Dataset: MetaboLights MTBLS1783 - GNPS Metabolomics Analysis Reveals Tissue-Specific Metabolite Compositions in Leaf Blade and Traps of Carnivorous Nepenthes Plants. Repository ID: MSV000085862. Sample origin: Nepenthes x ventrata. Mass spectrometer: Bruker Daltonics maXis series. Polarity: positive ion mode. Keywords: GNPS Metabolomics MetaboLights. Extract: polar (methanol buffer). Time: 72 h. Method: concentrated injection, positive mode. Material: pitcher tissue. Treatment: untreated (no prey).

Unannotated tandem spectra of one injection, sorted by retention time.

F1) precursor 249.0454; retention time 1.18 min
m/z I(rel)
50.043 16
70.998 13
82.998 50
84.001 15
87.993 11
89.008 12
101.008 52
102.013 12
103.005 10
111.007 19
112.002 11
113.007 19
119.021 15
120.993 12
123.004 18
128.127 13
129.002 100
130.004 12
143.017 96
147.015 100
149.011 26
155.017 50
159.013 25
161.028 37
165.022 24
173.030 15
177.027 26
189.026 52

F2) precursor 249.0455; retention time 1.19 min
m/z I(rel)
82.997 16
83.998 18
85.028 13
101.007 57
108.017 12
111.004 18
112.006 18
113.007 29
119.018 31
127.024 12
129.003 100
130.007 18
131.018 13
137.028 14
143.018 28
144.022 33
147.014 52
147.033 13
155.018 13
159.014 17
161.031 34
165.022 13
169.013 11
171.012 16
177.030 14
189.024 49
203.038 12
249.042 13

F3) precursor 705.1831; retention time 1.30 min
m/z I(rel)
122.924 52
188.911 7
190.910 7
202.968 9
212.950 7
245.948 10
248.929 9
278.925 9
303.010 9
345.048 7
356.738 8
365.091 14
381.904 8
387.086 8
418.877 7
425.124 7
441.854 8
450.936 7
457.987 8
464.956 8
467.835 9
510.897 8
543.134 20
543.625 7
544.147 8
545.133 7
547.930 8
705.187 100

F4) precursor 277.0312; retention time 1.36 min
m/z I(rel)
56.054 67
78.023 49
84.042 52
94.998 75
96.996 42
104.974 54
113.007 52
115.033 56
123.003 43
125.004 52
127.038 51
129.067 39
135.003 39
140.998 54
142.969 48
146.019 97
155.016 41
157.011 48
163.052 88
165.010 51
172.023 65
173.033 67
174.027 85
185.033 100
187.026 64
191.022 64
217.023 43
259.204 51

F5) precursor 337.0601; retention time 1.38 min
m/z I(rel)
82.997 22
85.013 18
94.998 34
101.008 36
102.008 11
113.008 31
116.015 11
119.020 19
121.016 14
123.003 23
125.006 14
127.024 22
131.019 24
145.033 21
155.019 36
167.019 13
171.015 17
173.027 15
183.013 14
196.031 13
217.019 100
218.019 23
219.015 18
219.034 17
229.018 32
230.018 12
231.039 15
235.028 14

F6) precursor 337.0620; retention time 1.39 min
m/z I(rel)
82.998 13
101.007 32
111.003 14
113.007 53
119.017 16
123.002 21
127.023 49
128.029 10
143.019 19
155.019 20
159.012 10
171.013 12
173.028 22
185.027 10
199.008 11
202.040 10
211.009 19
215.020 11
217.018 100
218.021 13
219.033 29
229.018 28
230.027 11
231.034 15
235.029 12
247.029 21
248.037 25
267.055 15

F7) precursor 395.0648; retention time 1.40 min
m/z I(rel)
82.997 13
101.007 56
109.017 14
123.003 31
127.025 25
131.022 16
137.019 28
143.019 26
153.039 18
155.020 23
159.052 18
161.032 20
169.033 25
174.032 12
183.015 12
185.028 13
187.046 16
195.013 17
197.030 13
213.024 31
231.034 16
275.026 100
276.028 18
277.024 16
287.024 46
288.028 18
305.036 17
395.066 15

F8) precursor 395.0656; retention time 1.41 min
m/z I(rel)
82.998 25
101.008 50
102.009 9
109.012 9
111.003 23
113.009 17
119.018 14
127.022 44
131.019 20
137.018 10
141.041 15
143.019 23
145.034 28
155.020 20
169.035 20
170.036 10
183.032 10
187.043 23
191.042 12
195.017 10
275.025 100
276.029 29
277.023 16
287.023 52
305.033 15
359.048 11
377.055 17
395.071 13

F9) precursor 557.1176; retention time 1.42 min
m/z I(rel)
97.029 12
127.019 9
139.024 12
143.020 17
155.021 21
157.033 12
169.035 54
171.051 8
181.033 16
185.027 16
189.025 10
203.049 8
213.027 8
227.042 18
231.034 10
245.051 35
247.050 9
263.065 10
275.026 28
275.062 13
276.021 8
287.022 10
303.055 9
305.033 8
365.095 20
377.053 14
395.071 38
557.119 100

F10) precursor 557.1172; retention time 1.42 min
m/z I(rel)
127.024 16
139.026 21
143.018 35
155.020 25
161.028 18
163.047 19
167.018 31
169.033 51
171.030 29
185.027 28
187.044 20
195.015 21
197.029 16
198.032 18
209.030 16
213.023 17
225.026 17
245.051 62
263.061 22
265.065 26
273.047 16
275.027 32
275.066 22
317.061 15
377.060 32
379.043 23
395.067 15
557.120 100

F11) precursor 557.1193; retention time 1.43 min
m/z I(rel)
125.011 11
141.042 12
143.019 21
145.033 12
163.025 9
167.017 17
169.035 58
171.014 11
181.033 10
185.028 12
187.045 14
189.023 13
193.033 11
197.026 9
203.036 12
227.004 9
245.049 26
246.053 10
263.059 15
275.024 35
275.064 16
279.012 9
305.031 9
335.052 9
377.059 38
395.064 37
396.068 11
557.119 100

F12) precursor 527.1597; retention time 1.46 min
m/z I(rel)
127.041 4
141.012 5
155.137 3
203.050 14
205.037 6
209.028 5
227.026 4
245.050 6
245.072 4
273.081 5
274.090 5
276.064 4
276.991 4
296.037 6
305.085 9
317.973 4
337.077 6
365.108 40
365.157 4
366.109 5
380.083 4
389.935 5
423.982 5
429.013 6
430.020 6
437.135 7
525.101 4
527.156 100

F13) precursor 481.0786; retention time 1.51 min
m/z I(rel)
101.010 7
114.053 7
143.023 6
144.015 6
156.015 7
168.022 5
180.975 100
180.996 11
181.977 9
182.973 14
184.940 9
191.017 9
198.987 23
200.986 21
210.983 16
211.996 5
216.978 6
228.996 8
240.994 16
252.006 5
273.900 5
301.018 47
303.018 17
308.023 9
320.033 7
329.941 7
412.976 5
420.965 6

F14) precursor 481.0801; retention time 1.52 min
m/z I(rel)
92.002 8
132.956 15
151.038 9
155.021 8
178.964 19
180.936 7
180.975 74
182.974 19
194.046 8
195.054 12
198.989 22
199.993 10
210.986 18
242.996 8
244.992 10
252.994 8
266.855 8
294.882 9
298.750 7
301.018 100
302.019 12
303.022 17
321.034 12
336.061 9
355.000 8
374.956 8
390.896 8
479.058 8

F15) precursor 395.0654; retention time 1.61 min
m/z I(rel)
94.997 25
101.007 32
113.008 43
126.008 20
127.023 44
128.021 14
131.017 25
139.022 22
141.040 25
143.017 41
149.951 16
153.002 13
155.017 27
169.035 77
171.033 21
179.040 12
187.043 28
213.986 18
214.025 22
231.035 15
257.017 21
275.026 100
276.026 33
287.024 50
288.025 34
305.035 33
333.066 13
335.049 23

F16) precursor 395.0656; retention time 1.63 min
m/z I(rel)
101.008 43
111.002 20
113.008 20
127.024 23
128.027 13
128.982 13
128.999 14
137.020 21
141.039 23
143.018 24
145.035 14
148.015 17
153.001 18
155.018 18
169.034 37
173.029 23
181.039 17
186.970 13
187.046 25
199.047 19
225.028 18
243.028 14
275.023 100
276.026 20
287.025 25
293.037 13
305.032 14
321.862 13

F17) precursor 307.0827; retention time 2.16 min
m/z I(rel)
52.914 14
56.970 13
64.964 14
68.997 15
74.005 13
76.021 43
83.986 18
84.044 100
85.040 20
110.917 17
111.006 16
130.049 36
131.047 14
143.013 30
144.983 16
147.994 13
153.010 15
155.014 15
162.022 14
169.012 14
177.034 43
181.998 24
189.004 28
189.990 18
191.002 13
198.005 27
204.020 14
231.042 19

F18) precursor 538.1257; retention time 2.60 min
m/z I(rel)
86.007 11
102.052 14
105.982 10
130.060 12
131.996 40
136.036 12
147.079 11
155.080 19
159.016 14
159.988 15
181.061 10
184.059 14
185.036 17
186.020 10
187.055 13
215.046 16
216.029 16
231.044 89
233.058 19
244.976 10
271.905 13
289.027 22
301.970 11
306.056 33
334.056 48
409.083 41
410.083 15
538.128 100

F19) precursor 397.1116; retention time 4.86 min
m/z I(rel)
49.057 4
85.028 3
91.038 3
97.059 3
109.026 4
121.068 3
125.061 3
131.963 2
135.053 3
145.053 3
145.079 3
149.056 3
149.074 3
151.038 18
161.058 4
163.075 3
190.062 14
191.072 14
192.081 3
193.050 5
194.055 2
216.882 3
235.061 100
236.064 10
278.081 2
291.072 4
365.126 3
397.114 3

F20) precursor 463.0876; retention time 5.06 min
m/z I(rel)
161.020 7
165.023 6
199.000 15
230.058 6
287.055 100
301.086 7
303.020 8
414.245 9
463.094 13

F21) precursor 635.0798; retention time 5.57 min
m/z I(rel)
123.042 19
131.047 13
227.972 10
228.976 10
258.970 9
270.100 10
314.996 27
316.001 10
318.994 11
319.017 18
327.998 10
329.019 9
344.001 100
345.000 73
345.296 12
346.002 14
347.009 20
359.022 12
363.015 13
435.037 9
466.013 18
466.050 15
479.042 11
482.029 13
483.042 37
484.039 24
497.044 28
635.081 10

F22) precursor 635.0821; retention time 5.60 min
m/z I(rel)
123.046 11
154.801 11
170.134 8
181.989 9
210.966 10
211.973 9
222.968 8
224.987 12
274.995 7
301.986 9
317.008 9
318.012 7
329.010 14
343.998 100
345.004 57
347.009 7
356.999 7
358.978 9
360.025 9
465.041 9
466.041 10
482.020 9
483.036 25
483.101 8
484.040 17
497.057 16
500.040 17
509.057 10

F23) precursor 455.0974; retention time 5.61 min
m/z I(rel)
99.042 8
124.048 19
139.039 100
146.976 6
147.065 10
160.995 9
169.014 10
172.993 12
176.984 14
178.999 9
179.070 9
183.031 14
193.022 12
226.036 12
243.038 13
269.002 6
291.083 8
301.054 16
310.066 11
311.051 6
319.061 18
328.074 10
329.030 18
330.040 7
343.052 14
351.045 18

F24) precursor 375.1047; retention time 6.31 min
m/z I(rel)
97.024 7
114.968 8
178.074 11
182.832 9
185.040 7
186.967 6
213.051 6
218.014 7
242.044 4
260.026 4
271.057 7
275.050 7
285.036 6
286.040 18
301.147 6
375.104 100

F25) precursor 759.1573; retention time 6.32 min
m/z I(rel)
173.058 9
244.992 9
255.014 7
260.982 14
262.999 8
273.000 13
273.997 8
278.996 15
287.001 8
302.999 54
304.000 13
305.014 17
306.010 9
317.009 17
332.024 7
341.011 30
342.014 22
347.019 8
407.042 100
408.046 20
409.037 9
435.049 33
435.089 7
436.056 10
597.102 29
598.110 10
599.108 14
759.162 10

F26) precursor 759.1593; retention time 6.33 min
m/z I(rel)
198.969 5
260.984 15
263.000 9
272.996 7
273.993 6
278.991 6
301.004 17
302.995 64
303.997 12
305.008 12
307.010 6
317.008 9
317.037 6
341.009 32
342.009 7
343.009 6
389.026 9
405.050 8
407.041 100
408.044 19
409.041 12
417.044 10
435.053 15
436.054 5
569.089 7
597.105 26
598.110 9
599.103 5

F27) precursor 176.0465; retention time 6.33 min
m/z I(rel)
50.015 7
73.006 9
74.014 8
76.032 10
77.040 10
78.006 9
87.022 7
91.053 23
93.032 8
101.037 19
102.046 84
103.052 8
104.024 8
120.070 6
121.038 16
129.043 10
130.039 21
131.085 8
132.053 4
132.960 6
134.035 7
134.071 11
147.042 24
148.049 16
158.033 6
160.042 7
176.047 100

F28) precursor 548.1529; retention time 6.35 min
m/z I(rel)
57.035 9
85.027 16
87.041 8
89.022 9
97.029 11
98.983 8
122.974 9
123.985 11
127.037 16
128.044 11
143.003 11
191.070 9
201.000 9
214.047 11
227.003 18
229.016 21
230.020 10
233.088 9
264.024 9
290.041 10
301.040 13
372.098 100
372.158 11
373.099 18
374.089 12
391.068 11
392.084 14
409.078 12

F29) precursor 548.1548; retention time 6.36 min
m/z I(rel)
45.004 5
85.028 15
87.042 5
97.032 7
99.043 7
109.027 5
127.038 8
143.000 9
145.050 4
171.008 5
179.031 6
185.031 5
191.069 12
192.074 6
201.005 13
227.006 9
228.009 7
228.880 7
229.018 33
261.013 5
277.068 9
289.048 5
341.009 4
372.096 100
372.168 4
373.096 10
374.096 5
391.068 8

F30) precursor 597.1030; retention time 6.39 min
m/z I(rel)
109.028 9
174.062 10
244.991 9
247.979 11
260.981 27
263.001 29
264.981 9
270.988 9
272.997 23
276.041 10
276.976 19
278.992 22
286.992 12
300.010 14
302.992 33
312.005 12
314.996 11
315.999 10
329.004 11
341.010 22
342.009 9
390.036 11
407.044 15
408.048 13
409.044 12
422.045 10
435.000 11
435.052 100

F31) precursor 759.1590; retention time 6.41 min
m/z I(rel)
97.026 11
156.980 9
260.980 10
261.988 12
272.993 10
276.981 14
293.011 9
302.996 84
304.004 11
305.006 10
310.993 11
316.960 10
329.014 12
331.027 10
341.009 59
353.008 15
372.026 9
377.030 12
405.045 11
407.037 100
408.045 16
408.074 11
409.044 21
417.039 12
435.056 18
436.067 16
592.182 9
597.104 38

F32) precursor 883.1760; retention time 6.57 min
m/z I(rel)
106.019 6
123.044 35
123.060 5
127.037 6
139.038 6
151.041 12
153.018 100
154.023 11
247.092 5
248.061 6
259.060 14
260.060 9
271.060 55
272.064 6
283.061 15
287.054 22
303.046 6
331.047 6
393.097 14
393.146 5
394.108 6
409.093 23
410.099 9
417.101 6
441.087 7
443.094 12
563.118 12
883.184 7

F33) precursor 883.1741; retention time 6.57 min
m/z I(rel)
123.044 18
139.037 12
151.040 26
153.018 100
153.046 6
155.021 6
163.038 10
189.056 7
247.062 14
259.063 27
271.058 50
272.064 8
283.059 15
287.056 25
289.070 7
295.054 8
301.065 7
303.047 21
331.045 8
393.097 26
394.092 7
409.090 29
410.093 10
441.075 20
443.099 12
563.126 16
591.115 6
883.181 11

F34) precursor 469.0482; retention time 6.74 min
m/z I(rel)
123.043 7
125.003 10
143.036 7
153.018 100
192.113 5
193.963 8
196.082 8
200.015 5
221.980 6
224.952 5
234.971 9
238.930 5
257.046 11
258.994 7
259.047 7
273.987 5
302.978 5
344.975 5
360.402 6
368.970 7
370.973 11
372.958 5
415.011 7
418.014 7
420.993 8
435.037 5
460.995 5
465.014 8

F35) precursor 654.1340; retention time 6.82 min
m/z I(rel)
89.041 13
123.043 60
128.043 9
130.048 8
139.039 13
139.074 9
152.996 9
153.018 100
163.038 24
179.033 10
191.031 9
247.061 9
248.030 9
260.061 9
271.061 13
273.080 10
279.041 9
279.067 8
282.050 8
283.051 10
284.061 11
287.051 8
290.076 9
295.063 8
310.065 10
323.055 7
409.095 12
428.114 8

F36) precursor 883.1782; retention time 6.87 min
m/z I(rel)
123.042 10
151.038 9
153.018 100
154.022 10
163.036 6
247.061 15
259.059 10
271.059 46
271.100 4
272.067 5
275.056 6
283.060 13
287.054 32
291.055 6
296.067 5
299.066 5
393.097 9
409.093 30
411.110 8
412.115 5
421.083 5
441.077 12
443.097 6
444.091 5
543.139 5
563.123 11
580.107 8
883.190 10

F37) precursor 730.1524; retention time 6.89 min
m/z I(rel)
123.043 32
124.047 10
127.038 39
139.037 38
153.018 100
154.023 17
163.038 33
191.032 13
243.065 7
245.044 9
247.059 44
259.059 9
269.045 8
271.060 33
272.063 8
273.078 7
275.053 8
283.061 10
284.070 7
287.053 18
289.073 9
301.069 7
313.070 9
407.072 11
409.093 11
410.088 8
443.098 8
449.086 7

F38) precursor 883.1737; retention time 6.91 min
m/z I(rel)
123.004 11
123.044 30
125.021 10
151.041 15
152.043 13
153.018 100
154.018 9
161.058 11
218.042 13
247.066 10
257.052 10
259.059 11
271.061 74
272.063 9
275.053 15
284.067 10
287.053 16
292.052 10
295.064 11
299.055 26
303.044 16
331.038 10
394.096 12
409.090 46
441.081 11
443.097 9
456.097 9
563.118 9

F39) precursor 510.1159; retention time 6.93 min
m/z I(rel)
79.020 12
123.044 41
127.037 38
135.042 14
139.040 11
147.039 16
153.019 100
154.024 20
163.040 17
165.054 22
166.058 12
167.022 9
175.023 10
178.031 11
206.041 9
218.044 15
222.038 9
247.059 27
264.050 48
271.053 9
273.062 19
282.063 12
287.057 12
297.039 27
358.074 12
363.045 12
405.069 11
407.077 13

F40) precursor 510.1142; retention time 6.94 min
m/z I(rel)
123.044 36
127.039 16
139.040 13
147.045 9
153.018 100
154.021 13
155.023 9
156.030 7
163.039 13
165.054 8
195.041 9
206.038 9
207.042 8
244.070 6
245.042 9
247.064 6
264.053 23
271.059 11
273.065 6
282.058 12
287.052 12
289.070 8
297.035 9
301.076 13
340.074 13
389.067 8
406.067 6
416.107 6

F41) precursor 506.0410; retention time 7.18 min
m/z I(rel)
103.039 6
113.020 22
137.058 13
159.032 13
276.021 5
303.049 100
304.049 5
305.055 9
346.929 8
354.964 12
356.971 10
364.030 14
374.982 22
375.989 6
388.958 26
392.981 18
417.002 7
418.987 6
479.077 10

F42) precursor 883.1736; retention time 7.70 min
m/z I(rel)
65.930 8
123.043 26
139.037 10
153.018 100
223.071 7
225.055 9
247.056 14
259.061 10
271.061 48
273.073 11
283.057 6
287.058 10
288.051 8
289.065 8
295.062 8
302.077 6
327.083 7
331.044 11
405.096 7
409.089 6
415.078 9
425.054 6
441.084 13
442.084 17
444.096 6
543.134 7
713.154 6
881.152 6

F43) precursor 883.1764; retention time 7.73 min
m/z I(rel)
139.041 24
151.042 22
153.019 100
154.027 10
163.039 9
164.041 9
217.045 9
247.061 25
271.059 69
272.061 14
284.060 19
295.057 8
299.054 16
315.677 10
331.044 15
393.098 12
407.078 12
409.099 10
433.103 8
435.116 12
441.082 31
441.127 8
442.090 20
541.128 12
564.110 8
565.118 8
714.165 9
883.183 15

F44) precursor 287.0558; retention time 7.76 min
m/z I(rel)
49.032 11
68.997 12
77.038 11
85.064 10
89.038 19
95.039 13
100.931 11
103.052 9
111.009 7
115.053 13
117.068 9
121.035 7
123.046 12
127.037 9
130.074 8
135.043 33
137.032 12
151.037 15
153.033 13
165.017 7
179.031 7
185.058 7
213.059 25
219.074 9
258.055 9
261.083 8
271.056 11
287.054 100

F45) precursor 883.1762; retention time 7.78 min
m/z I(rel)
123.044 41
127.142 10
153.018 100
154.025 10
163.039 9
247.062 21
248.063 8
271.061 69
272.065 17
283.055 13
284.067 11
285.075 11
287.053 12
303.055 12
303.094 8
311.061 10
322.081 9
331.042 24
393.105 10
409.090 19
411.116 13
421.085 27
441.087 13
442.082 19
443.080 13
542.116 10
559.123 10
563.119 10

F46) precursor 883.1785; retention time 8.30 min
m/z I(rel)
107.011 14
123.044 35
139.038 8
148.080 11
151.039 14
153.017 100
154.062 9
200.074 11
247.059 36
248.060 19
259.060 15
271.061 79
272.061 30
283.061 11
284.063 10
288.059 9
289.042 10
289.070 13
295.061 13
303.048 13
331.056 9
409.092 16
410.090 11
418.109 9
422.102 19
423.076 8
441.083 33
714.134 11

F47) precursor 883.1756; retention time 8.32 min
m/z I(rel)
123.044 59
124.047 8
127.038 8
151.038 12
153.018 100
229.044 6
247.060 58
271.061 68
272.064 27
283.060 25
285.156 6
287.058 13
295.063 14
296.065 13
299.059 12
303.088 8
311.052 7
331.048 18
393.095 9
409.086 16
417.097 11
421.098 22
433.090 7
441.081 62
442.082 10
563.117 10
591.128 9
883.173 23

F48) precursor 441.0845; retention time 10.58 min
m/z I(rel)
68.996 7
83.085 9
123.042 6
127.036 9
135.047 9
139.040 13
151.038 7
153.017 100
154.031 8
160.807 7
179.036 14
186.781 6
188.073 7
220.949 5
242.061 9
247.063 5
247.941 13
260.989 8
271.058 14
272.056 8
332.046 9
337.010 8

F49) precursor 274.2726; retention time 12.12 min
m/z I(rel)
45.032 2
57.071 14
85.100 5
106.088 9
128.059 3
147.967 5
155.975 3
158.986 4
187.047 5
236.995 3
256.265 24
274.276 100

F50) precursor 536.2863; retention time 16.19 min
m/z I(rel)
56.051 7
104.072 17
119.086 16
122.081 100
123.083 6
135.084 5
211.109 9
281.143 4
298.771 7

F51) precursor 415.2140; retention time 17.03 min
m/z I(rel)
57.069 9
78.062 11
115.842 8
119.085 100
124.081 11
133.072 7
244.955 7
264.982 7
332.374 12
373.762 8
